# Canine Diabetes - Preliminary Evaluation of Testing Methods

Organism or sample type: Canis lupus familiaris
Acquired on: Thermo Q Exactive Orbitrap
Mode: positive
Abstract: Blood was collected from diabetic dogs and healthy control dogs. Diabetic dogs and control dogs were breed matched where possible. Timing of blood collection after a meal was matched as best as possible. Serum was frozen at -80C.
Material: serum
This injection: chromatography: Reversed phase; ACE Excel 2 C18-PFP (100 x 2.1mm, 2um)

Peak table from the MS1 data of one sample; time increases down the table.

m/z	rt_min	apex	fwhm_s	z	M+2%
386.7137	0.70	4.1e5	1	-	-
446.6689	0.70	4.0e5	1	-	-
171.0164	0.70	3.5e5	1	-	-
216.8337	0.70	3.5e5	2	-	-
461.7743	0.70	2.8e5	1	-	-
323.8886	0.70	2.0e5	1	-	-
227.9436	0.71	1.1e6	1	-	-
177.0243	0.71	1.1e6	2	-	-
285.9019	0.71	8.7e5	1	-	-
176.1153	0.71	8.6e5	1	-	-
157.0735	0.71	8.0e5	1	-	-
287.8993	0.71	5.4e5	1	-	-
207.9716	0.71	4.5e5	1	-	-
345.8573	0.71	4.5e5	1	-	-
229.9406	0.71	3.8e5	1	-	-
70.0649	0.71	3.3e5	1	-	-
403.8157	0.71	2.7e5	1	-	-
162.1599	0.71	2.6e5	1	-	-
401.8197	0.71	2.6e5	1	-	-
146.0811	0.71	2.5e5	1	-	-
109.0759	0.71	2.5e5	1	-	-
158.0919	0.71	2.4e5	1	-	-
265.9296	0.71	2.2e5	1	-	-
209.9694	0.71	2.1e5	1	-	-
224.1123	0.71	1.2e6	3	-	-
221.9875	0.71	9.7e5	1	-	-
250.9953	0.71	8.4e5	1	-	-
494.8414	0.71	8.2e5	1	-	-
308.9533	0.71	7.8e5	1	-	-
366.9121	0.71	5.8e5	1	-	-
259.0271	0.71	5.4e5	2	-	-
380.9213	0.71	5.2e5	1	-	-
492.8448	0.71	5.0e5	1	-	-
316.9852	0.71	4.8e5	1	-	-
279.9456	0.71	4.5e5	1	-	-
322.9626	0.71	4.3e5	1	-	-
184.0727	0.71	3.6e5	2	-	-
424.8707	0.71	3.5e5	1	-	-
180.0030	0.71	3.4e5	1	-	-
124.8971	0.71	3.1e5	2	-	-
422.8739	0.71	3.0e5	1	-	-
339.9015	0.71	2.9e5	1	-	-
482.8287	0.71	2.4e5	1	-	-
184.1081	0.71	2.3e5	1	-	-
281.9427	0.71	2.3e5	1	-	-
368.9081	0.71	2.2e5	1	-	-
328.9973	0.71	2.1e5	1	-	-
289.9746	0.71	2.0e5	1	-	-
84.0441	0.71	1.2e6	1	-	-
306.9566	0.71	1.2e6	1	-	-
208.0476	0.71	1.0e6	1	-	-
207.0134	0.71	9.5e5	2	-	-
225.0337	0.71	7.5e5	2	-	-
350.0482	0.71	7.3e5	1	-	-
364.9150	0.71	6.9e5	1	-	-
408.0067	0.71	4.7e5	1	-	-
429.0613	0.71	3.9e5	1	-	-
223.9848	0.71	3.6e5	1	-	-
244.0786	0.71	3.3e5	2	-	-
172.0574	0.71	3.1e5	2	-	-
149.9993	0.71	2.8e5	2	-	-
214.0557	0.71	2.5e5	2	-	-
174.1232	0.71	2.1e5	1	-	-
203.3548	0.71	2.0e5	2	-	-
171.9811	0.71	1.9e5	1	-	-
402.0498	0.71	1.8e5	1	-	-
359.0904	0.72	8.1e5	1	-	-
150.0756	0.72	7.7e5	2	-	-
316.0542	0.72	7.3e5	1	-	-
338.0353	0.72	7.1e5	1	-	-
265.0686	0.72	6.4e5	2	-	-
371.1022	0.72	4.9e5	1	-	-
417.0483	0.72	3.3e5	1	-	-
246.0941	0.72	2.0e5	1	-	-
337.1083	0.72	7.5e5	1	-	-
205.0675	0.72	6.5e5	2	-	-
271.0771	0.72	5.3e5	1	-	-
215.0688	0.72	3.4e5	1	-	-
111.0804	0.72	2.8e5	6	-	-
186.0350	0.72	4.9e5	2	-	-
114.5622	0.72	2.7e5	1	-	-
245.0792	0.72	2.3e5	1	-	-
225.1204	0.72	1.8e5	1	-	-
180.0862	0.72	1.3e6	3	-	-
101.0708	0.72	1.0e6	3	1	-
204.0855	0.72	4.6e5	2	-	-
143.1065	0.72	3.9e5	51	-	-
206.1238	0.72	3.7e5	1	-	-
109.0758	0.72	2.0e5	2	-	-
131.0468	0.72	1.9e5	2	-	-
168.0652	0.72	1.8e5	2	-	-
73.0283	0.72	1.6e5	2	-	-
109.0283	0.73	7.3e5	2	-	-
187.0298	0.73	5.9e5	3	-	-
349.1207	0.73	4.4e5	2	-	-
88.0392	0.73	2.7e5	3	-	-
210.0866	0.73	2.1e5	1	-	-
169.2875	0.73	1.9e5	2	-	-
139.1114	0.73	1.9e5	6	-	-
331.1101	0.73	1.7e5	1	-	-
81.0335	0.73	1.6e5	1	-	-
171.0889	0.73	9.3e5	2	-	-
342.1382	0.73	4.1e5	2	-	-
167.0214	0.73	3.4e5	2	-	-
96.0675	0.73	2.8e5	2	-	-
129.0657	0.73	1.8e5	3	-	-
81.0442	0.73	1.6e5	1	-	-
117.0547	0.73	9.9e5	5	-	-
293.1444	0.73	2.2e5	1	-	-
445.0851	0.74	1.9e5	2	-	-
125.0595	0.74	1.9e5	5	-	-
154.0472	0.74	1.2e6	3	-	-
174.0189	0.74	9.6e5	2	-	-
390.1043	0.74	8.3e5	2	-	-
357.1061	0.74	3.6e5	1	-	-
290.0747	0.74	2.1e5	2	-	-
263.0723	0.74	1.9e5	2	-	-
296.0652	0.74	4.6e5	2	-	-
274.0891	0.74	2.4e5	2	-	-
229.0485	0.74	1.9e5	1	-	-
240.1310	0.75	3.7e5	2	-	-
252.1070	0.75	3.1e5	2	-	-
468.1403	0.75	4.6e5	1	1	-
177.1229	0.75	4.6e5	1	-	-
263.0845	0.75	2.9e5	2	-	-
205.1542	0.75	7.8e5	2	1	-
334.1033	0.75	3.0e5	1	-	-
446.1583	0.75	1.9e5	1	-	-
263.1107	0.76	7.4e5	2	-	-
154.1335	0.76	5.6e5	1	-	-
302.1337	0.76	1.6e5	1	-	-
120.1016	0.76	1.0e6	2	-	-
210.9674	0.76	2.1e5	1	-	-
83.0215	0.76	1.0e6	4	-	-
353.0802	0.76	9.7e5	1	1	9
220.1050	0.76	9.4e5	1	-	-
170.0420	0.76	6.8e5	3	1	-
178.1070	0.76	4.1e5	3	-	-
205.0239	0.76	2.2e5	2	-	-
325.0543	0.76	1.6e5	2	-	-
214.0583	0.77	9.6e5	1	-	-
363.1298	0.77	5.0e5	2	1	-
331.0967	0.77	4.2e5	2	-	-
102.0913	0.77	3.3e5	6	-	-
373.1796	0.77	3.3e5	2	1	-
102.0660	0.77	3.1e5	3	-	-
265.0222	0.77	2.7e5	5	-	-
358.2075	0.77	3.4e5	1	-	-
306.2125	0.77	1.2e6	1	1	-
235.1396	0.77	1.1e6	1	-	-
305.1132	0.77	1.0e6	1	-	-
210.0165	0.77	9.7e5	2	1	7
156.0418	0.77	9.3e5	1	-	-
315.1628	0.77	6.9e5	1	-	-
220.0663	0.77	6.7e5	2	-	-
164.1280	0.77	5.5e5	1	-	-
305.2175	0.77	4.0e5	1	-	-
163.0024	0.77	1.6e5	2	-	-
113.0709	0.78	4.5e5	3	-	-
173.0552	0.78	3.9e5	2	-	-
351.1976	0.78	2.3e5	1	-	-
385.1115	0.78	1.8e5	1	-	-
90.5257	0.78	7.7e5	1	-	-
281.2062	0.78	2.8e5	1	-	-
79.0178	0.78	2.7e5	1	-	-
201.9833	0.78	2.5e5	2	-	-
70.0650	0.78	2.4e5	2	-	-
341.1478	0.78	2.1e5	2	-	-
171.1486	0.78	1.7e5	3	-	-
149.0265	0.78	1.2e6	2	-	-
309.1284	0.78	5.7e5	3	-	-
74.0232	0.78	4.4e5	2	-	-
177.0994	0.78	3.7e5	2	-	-
180.0433	0.78	3.6e5	2	-	-
273.1202	0.78	3.3e5	2	-	-
137.0445	0.78	2.9e5	2	-	-
143.0701	0.78	2.5e5	5	-	-
282.1176	0.78	1.9e5	3	-	-
296.0464	0.78	1.8e5	1	-	-
133.0966	0.78	1.6e5	2	-	-
115.0363	0.79	1.3e6	2	-	-
75.0441	0.79	4.8e5	2	-	-
91.0390	0.79	3.2e5	2	-	-
172.9558	0.79	3.0e5	3	-	-
117.0657	0.79	2.6e5	3	-	-
139.0753	0.79	2.4e5	8	-	-
163.0704	0.79	2.2e5	2	-	-
75.0263	0.79	2.2e5	2	-	-
85.0648	0.79	1.7e5	2	-	-
177.0067	0.79	8.0e5	2	-	-
220.9962	0.79	2.7e5	2	-	-
153.0908	0.79	2.0e5	5	-	-
219.0829	0.79	1.6e5	1	-	-
144.9920	0.79	3.6e5	4	-	-
310.1122	0.79	2.5e5	2	-	-
117.5184	0.79	2.4e5	1	-	-
289.0442	0.79	2.0e5	1	-	-
102.0335	0.79	1.8e5	1	-	-
100.0503	0.80	1.2e6	2	-	-
203.0146	0.80	6.2e5	2	-	-
